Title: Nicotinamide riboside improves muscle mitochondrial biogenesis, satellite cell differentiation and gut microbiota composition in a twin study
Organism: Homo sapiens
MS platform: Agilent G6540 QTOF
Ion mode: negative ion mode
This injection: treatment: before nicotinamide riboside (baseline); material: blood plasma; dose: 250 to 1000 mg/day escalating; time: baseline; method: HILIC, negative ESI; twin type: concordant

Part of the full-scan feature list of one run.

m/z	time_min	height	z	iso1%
727.001	0.80	8.3e2	-	-
354.989	0.82	1.2e3	-	-
496.992	0.82	9.5e2	-	-
719.009	0.82	9.5e2	-	-
442.993	0.82	9.1e2	-	-
773.014	0.82	9.0e2	-	-
560.993	0.82	8.8e2	-	-
609.003	0.83	9.9e2	-	-
824.997	0.83	9.9e2	-	-
450.998	0.86	1.2e3	-	-
805.000	0.86	9.7e2	-	-
668.998	0.86	8.7e2	-	-
119.036	0.86	8.4e2	-	-
480.995	0.88	9.3e2	-	-
428.997	0.88	9.2e2	-	-
404.994	0.89	1.2e3	-	-
274.991	0.89	1.1e3	-	-
526.993	0.89	9.6e2	-	-
402.993	0.90	1.2e3	-	-
565.003	0.90	1.1e3	-	-
727.012	0.90	1.1e3	-	-
450.991	0.91	1.1e3	-	-
857.008	0.91	1.1e3	-	-
646.998	0.91	9.6e2	-	-
252.992	0.92	9.5e2	-	-
354.995	0.93	1.2e3	-	-
256.988	0.93	1.2e3	-	-
815.552	0.93	1.2e3	1	53
723.007	0.93	9.5e2	-	-
331.000	0.93	9.4e2	-	-
226.996	0.93	9.3e2	-	-
817.004	0.93	8.3e2	-	-
366.996	0.94	1.2e3	-	-
500.995	0.94	1.2e3	-	-
413.003	0.94	1.1e3	-	-
610.996	0.94	9.5e2	-	-
652.988	0.94	8.9e2	-	-
803.012	0.95	1.2e3	-	-
344.989	0.96	1.1e3	-	-
681.007	0.96	8.8e2	-	-
664.995	0.96	8.5e2	-	-
346.997	0.97	1.0e3	-	-
627.008	0.97	9.9e2	-	-
803.003	1.00	9.9e2	-	-
746.549	1.02	1.2e3	-	-
609.004	1.02	1.1e3	-	-
603.006	1.02	1.1e3	-	-
765.005	1.02	1.0e3	-	-
224.998	1.02	9.4e2	-	-
793.012	1.02	8.9e2	-	-
845.004	1.02	8.6e2	-	-
763.005	1.03	1.3e3	-	-
414.995	1.03	1.3e3	-	-
600.999	1.03	1.3e3	-	-
590.997	1.03	1.2e3	-	-
646.999	1.03	1.2e3	-	-
478.997	1.03	1.2e3	-	-
380.997	1.03	1.2e3	-	-
625.004	1.03	1.2e3	-	-
561.002	1.03	1.2e3	-	-
733.004	1.03	1.2e3	-	-
669.005	1.03	1.2e3	-	-
536.998	1.03	1.2e3	-	-
616.999	1.03	1.2e3	-	-
543.001	1.03	1.2e3	-	-
575.002	1.03	1.1e3	-	-
757.006	1.03	1.1e3	-	-
206.991	1.03	1.1e3	-	-
209.004	1.03	1.1e3	-	-
982.997	1.03	1.1e3	-	-
593.003	1.03	1.0e3	-	-
867.012	1.03	1.0e3	-	-
703.003	1.03	1.0e3	-	-
236.996	1.03	1.0e3	-	-
252.988	1.03	9.8e2	-	-
843.016	1.03	9.7e2	-	-
795.003	1.03	9.7e2	-	-
879.006	1.03	9.6e2	-	-
729.004	1.03	9.5e2	-	-
849.007	1.03	9.4e2	-	-
208.984	1.03	9.1e2	-	-
925.007	1.03	9.0e2	-	-
805.009	1.03	8.9e2	-	-
132.868	1.03	8.8e2	-	-
802.557	1.03	8.7e2	-	-
945.008	1.03	8.3e2	-	-
496.998	1.04	1.3e3	-	-
552.996	1.04	1.3e3	-	-
745.003	1.04	1.3e3	1	50
330.996	1.04	1.3e3	-	-
569.000	1.04	1.3e3	-	-
643.001	1.04	1.2e3	-	-
564.999	1.04	1.2e3	-	-
615.002	1.04	1.2e3	-	-
693.001	1.04	1.2e3	-	-
610.994	1.04	1.2e3	-	-
673.003	1.04	1.2e3	-	-
527.002	1.04	1.1e3	-	-
719.006	1.04	1.1e3	-	-
558.999	1.04	1.1e3	-	-
793.002	1.04	1.1e3	-	-
690.993	1.04	1.1e3	-	-
589.002	1.04	1.1e3	-	-
748.999	1.04	1.1e3	-	-
697.000	1.04	1.1e3	-	-
717.515	1.04	1.1e3	-	-
841.009	1.04	1.1e3	-	-
628.998	1.04	1.1e3	-	-
94.995	1.04	1.0e3	-	-
837.009	1.04	1.0e3	-	-
769.007	1.04	1.0e3	-	-
827.007	1.04	1.0e3	-	-
799.003	1.04	1.0e3	-	-
707.000	1.04	1.0e3	-	-
829.003	1.04	9.6e2	-	-
789.007	1.04	9.6e2	-	-
714.998	1.04	9.6e2	-	-
813.004	1.04	9.4e2	-	-
839.000	1.04	9.0e2	-	-
847.018	1.04	8.9e2	-	-
134.865	1.04	8.9e2	-	-
310.994	1.04	8.8e2	-	-
823.006	1.04	8.6e2	-	-
270.991	1.04	8.5e2	-	-
905.024	1.04	8.3e2	-	-
971.010	1.04	8.2e2	-	-
586.997	1.05	1.3e3	-	-
641.001	1.05	1.3e3	-	-
396.995	1.05	1.3e3	-	-
546.998	1.05	1.3e3	-	-
704.990	1.05	1.2e3	-	-
364.996	1.05	1.2e3	-	-
635.000	1.05	1.2e3	-	-
771.001	1.05	1.2e3	-	-
743.001	1.05	1.1e3	-	-
280.985	1.05	1.1e3	-	-
695.005	1.05	1.1e3	-	-
661.000	1.05	1.1e3	-	-
663.002	1.05	1.1e3	-	-
666.999	1.05	1.1e3	-	-
346.994	1.05	1.0e3	-	-
755.003	1.05	1.0e3	-	-
691.004	1.05	9.9e2	2	67
722.998	1.05	9.8e2	-	-
785.000	1.05	9.6e2	-	-
741.005	1.05	9.3e2	-	-
720.997	1.05	9.3e2	-	-
863.003	1.05	9.0e2	-	-
735.001	1.05	8.9e2	-	-
155.874	1.05	8.9e2	-	-
787.009	1.05	8.3e2	-	-
869.007	1.05	8.3e2	-	-
644.996	1.06	1.2e3	-	-
632.998	1.06	1.2e3	-	-
288.998	1.06	1.2e3	-	-
392.992	1.06	1.1e3	-	-
168.990	1.06	1.1e3	-	-
679.007	1.06	1.1e3	-	-
278.990	1.06	1.0e3	-	-
777.005	1.06	1.0e3	-	-
430.990	1.06	1.0e3	-	-
1033.990	1.06	8.9e2	-	-
773.006	1.06	8.4e2	-	-
973.008	1.06	8.3e2	-	-
256.991	1.07	1.0e3	-	-
675.009	1.07	9.6e2	-	-
713.003	1.07	9.5e2	-	-
410.993	1.08	9.8e2	-	-
681.007	1.08	9.3e2	-	-
241.012	1.08	8.3e2	-	-
212.979	1.09	9.0e2	-	-
474.996	1.10	1.0e3	-	-
503.001	1.11	1.0e3	-	-
933.002	1.12	8.7e2	-	-
595.004	1.13	8.9e2	-	-
515.004	1.13	8.3e2	-	-
566.995	1.14	1.1e3	-	-
418.994	1.14	1.1e3	-	-
456.991	1.14	1.0e3	-	-
492.992	1.14	9.7e2	-	-
625.002	1.14	9.4e2	-	-
713.016	1.14	9.2e2	-	-
509.000	1.15	1.1e3	-	-
674.999	1.15	9.8e2	-	-
524.337	1.15	9.7e2	-	-
406.997	1.16	1.1e3	-	-
410.998	1.16	9.5e2	-	-
686.995	1.16	8.8e2	-	-
226.995	1.17	1.1e3	-	-
536.992	1.17	1.1e3	-	-
302.987	1.17	1.1e3	-	-
334.988	1.17	9.8e2	-	-
588.992	1.17	9.5e2	-	-
528.992	1.17	9.3e2	-	-
634.332	1.17	8.4e2	-	-
690.997	1.17	8.2e2	-	-
412.994	1.18	1.2e3	-	-
632.317	1.18	1.2e3	-	-
645.010	1.18	1.2e3	-	-
256.987	1.18	8.8e2	-	-
797.000	1.18	8.6e2	-	-
871.002	1.18	8.4e2	-	-
432.992	1.19	1.0e3	-	-
670.997	1.19	9.5e2	-	-
620.995	1.19	9.5e2	-	-
348.996	1.19	9.2e2	-	-
328.992	1.19	9.1e2	-	-
460.992	1.19	8.7e2	-	-
380.991	1.19	8.5e2	-	-
414.996	1.19	8.3e2	-	-
496.992	1.20	9.6e2	-	-
522.994	1.20	9.5e2	-	-
322.991	1.20	8.4e2	-	-
494.993	1.21	1.1e3	-	-
486.999	1.21	1.0e3	-	-
791.010	1.21	8.3e2	-	-
783.003	1.22	9.8e2	-	-
688.993	1.23	9.6e2	-	-
614.344	1.23	9.5e2	-	-
849.006	1.23	8.7e2	-	-
372.998	1.24	1.3e3	-	-
503.004	1.24	1.0e3	-	-
462.991	1.24	1.0e3	-	-
594.997	1.24	9.8e2	-	-
247.001	1.24	9.6e2	-	-
299.000	1.24	8.5e2	-	-
649.000	1.24	8.4e2	-	-
258.998	1.25	1.2e3	-	-
558.328	1.25	1.0e3	-	-
512.999	1.25	1.0e3	-	-
495.004	1.25	9.4e2	-	-
755.010	1.25	9.1e2	-	-
554.997	1.26	1.2e3	-	-
336.987	1.26	1.1e3	-	-
340.996	1.26	1.1e3	-	-
1109.670	1.26	1.0e3	1	66
558.992	1.26	9.7e2	-	-
531.004	1.26	9.4e2	-	-
626.996	1.26	9.3e2	-	-
330.999	1.26	8.8e2	-	-
708.996	1.26	8.8e2	-	-
856.998	1.26	8.4e2	-	-
687.003	1.26	8.3e2	-	-
518.998	1.27	1.1e3	-	-
430.991	1.27	1.1e3	-	-
432.998	1.27	1.1e3	-	-
727.005	1.27	1.0e3	-	-
625.001	1.27	9.0e2	-	-
675.009	1.27	8.9e2	-	-
250.995	1.27	8.2e2	-	-
634.337	1.28	1.3e3	-	-
464.997	1.28	1.2e3	-	-
316.987	1.28	1.0e3	-	-
399.001	1.28	9.5e2	-	-
833.008	1.28	8.9e2	-	-
379.000	1.29	1.2e3	-	-
605.001	1.29	1.1e3	-	-
529.001	1.29	1.1e3	-	-
659.004	1.29	9.4e2	-	-
304.992	1.29	9.4e2	-	-
342.992	1.29	9.3e2	-	-
551.003	1.29	9.2e2	-	-
656.998	1.29	8.7e2	-	-
757.001	1.29	8.5e2	-	-
456.995	1.30	1.2e3	-	-
332.999	1.30	1.2e3	-	-
554.347	1.30	1.1e3	-	-
789.008	1.30	1.1e3	-	-
380.996	1.30	1.0e3	-	-
366.992	1.30	9.7e2	-	-
731.003	1.30	9.7e2	-	-
545.002	1.30	8.3e2	-	-
458.997	1.31	1.0e3	-	-
392.996	1.31	1.0e3	-	-
504.308	1.31	9.6e2	-	-
284.995	1.31	8.6e2	-	-
488.995	1.32	1.1e3	-	-
394.994	1.32	1.1e3	-	-
579.002	1.32	1.1e3	-	-
530.998	1.32	1.0e3	-	-
493.001	1.32	9.0e2	-	-
733.002	1.32	8.6e2	-	-
374.993	1.33	1.3e3	-	-
307.000	1.33	1.3e3	-	-
370.997	1.33	1.1e3	-	-
424.998	1.33	8.9e2	-	-
671.005	1.33	8.3e2	-	-
1554.994	1.34	1.3e3	1	84
441.000	1.34	1.3e3	-	-
259.001	1.34	1.2e3	-	-
485.002	1.34	1.2e3	-	-
339.000	1.34	1.0e3	-	-
729.002	1.34	9.6e2	-	-
612.998	1.34	9.1e2	-	-
595.004	1.34	8.9e2	-	-
380.990	1.34	8.7e2	-	-
698.997	1.34	8.3e2	-	-
414.997	1.35	1.3e3	-	-
615.000	1.35	1.1e3	-	-
825.010	1.35	1.1e3	-	-
556.996	1.35	1.0e3	-	-
578.994	1.35	9.7e2	-	-
745.003	1.35	9.3e2	-	-
714.999	1.35	8.5e2	-	-
523.001	1.36	1.3e3	-	-
430.995	1.36	1.2e3	-	-
627.006	1.36	1.1e3	-	-
681.000	1.36	9.6e2	-	-
647.010	1.36	9.3e2	-	-
805.007	1.36	8.4e2	-	-
547.001	1.37	1.3e3	-	-
596.356	1.37	1.2e3	-	-
569.001	1.37	1.1e3	-	-
410.995	1.37	1.0e3	-	-
737.007	1.37	9.7e2	-	-
1033.644	1.37	9.6e2	-	-
254.989	1.37	9.5e2	-	-
645.001	1.37	8.8e2	-	-
280.985	1.37	8.7e2	-	-
348.993	1.37	8.2e2	-	-
593.003	1.38	9.5e2	-	-
601.007	1.38	9.0e2	-	-
526.316	1.39	1.2e3	-	-
496.998	1.39	1.1e3	-	-
553.001	1.39	9.4e2	-	-
613.007	1.39	9.3e2	-	-
648.998	1.40	1.1e3	-	-
655.000	1.40	1.1e3	-	-
296.997	1.40	9.4e2	-	-
823.004	1.40	9.1e2	-	-
394.988	1.41	1.1e3	-	-
704.994	1.41	1.0e3	-	-
286.993	1.41	9.6e2	-	-
334.990	1.41	9.4e2	-	-
779.012	1.41	8.7e2	-	-
681.005	1.41	8.5e2	-	-
462.999	1.43	1.2e3	-	-
487.002	1.43	1.1e3	-	-
508.996	1.43	1.1e3	-	-
755.001	1.43	1.0e3	-	-
428.997	1.43	9.7e2	-	-
392.990	1.43	8.8e2	-	-
781.003	1.43	8.3e2	-	-
635.001	1.44	1.2e3	-	-
502.997	1.44	1.2e3	-	-
605.007	1.44	1.1e3	-	-
432.996	1.44	1.1e3	-	-
456.994	1.44	1.0e3	-	-
587.001	1.44	9.9e2	-	-
510.995	1.44	9.2e2	-	-
771.001	1.44	9.1e2	-	-
709.003	1.44	8.7e2	-	-
399.003	1.44	8.6e2	-	-
208.984	1.44	8.3e2	-	-
713.002	1.45	1.1e3	-	-
372.994	1.45	1.1e3	-	-
803.010	1.45	1.1e3	-	-
765.006	1.45	1.0e3	-	-
703.002	1.45	1.0e3	-	-
569.005	1.45	1.0e3	-	-
625.001	1.45	9.0e2	-	-
647.000	1.45	9.0e2	-	-
761.008	1.45	8.7e2	-	-
580.286	1.46	1.3e3	-	-
460.996	1.46	1.0e3	-	-
671.004	1.46	1.0e3	-	-
887.008	1.46	9.2e2	-	-
386.996	1.47	1.2e3	-	-
545.002	1.47	1.2e3	-	-
418.996	1.47	1.2e3	-	-
405.000	1.47	9.3e2	-	-
291.000	1.47	9.0e2	-	-
651.004	1.47	9.0e2	-	-
296.993	1.47	8.9e2	-	-
841.009	1.47	8.8e2	-	-
318.986	1.48	1.1e3	-	-
644.997	1.48	1.0e3	-	-
330.994	1.48	1.0e3	-	-
524.998	1.48	1.0e3	-	-
378.996	1.48	8.8e2	-	-
728.998	1.48	8.3e2	-	-
546.220	1.49	1.2e3	-	-
434.995	1.49	1.2e3	-	-
424.990	1.49	1.2e3	-	-
292.987	1.49	1.1e3	-	-
621.004	1.49	1.0e3	-	-
542.992	1.49	9.7e2	-	-
314.991	1.50	1.2e3	-	-
548.218	1.50	1.2e3	-	-
354.992	1.50	1.1e3	-	-
504.999	1.50	1.1e3	-	-
455.004	1.50	1.1e3	-	-
629.000	1.50	1.0e3	-	-
707.006	1.50	1.0e3	-	-
598.251	1.50	1.0e3	-	-
613.002	1.50	1.0e3	-	-
679.003	1.50	1.0e3	-	-
380.997	1.50	9.7e2	-	-
666.997	1.50	9.6e2	-	-
222.765	1.50	9.4e2	-	-
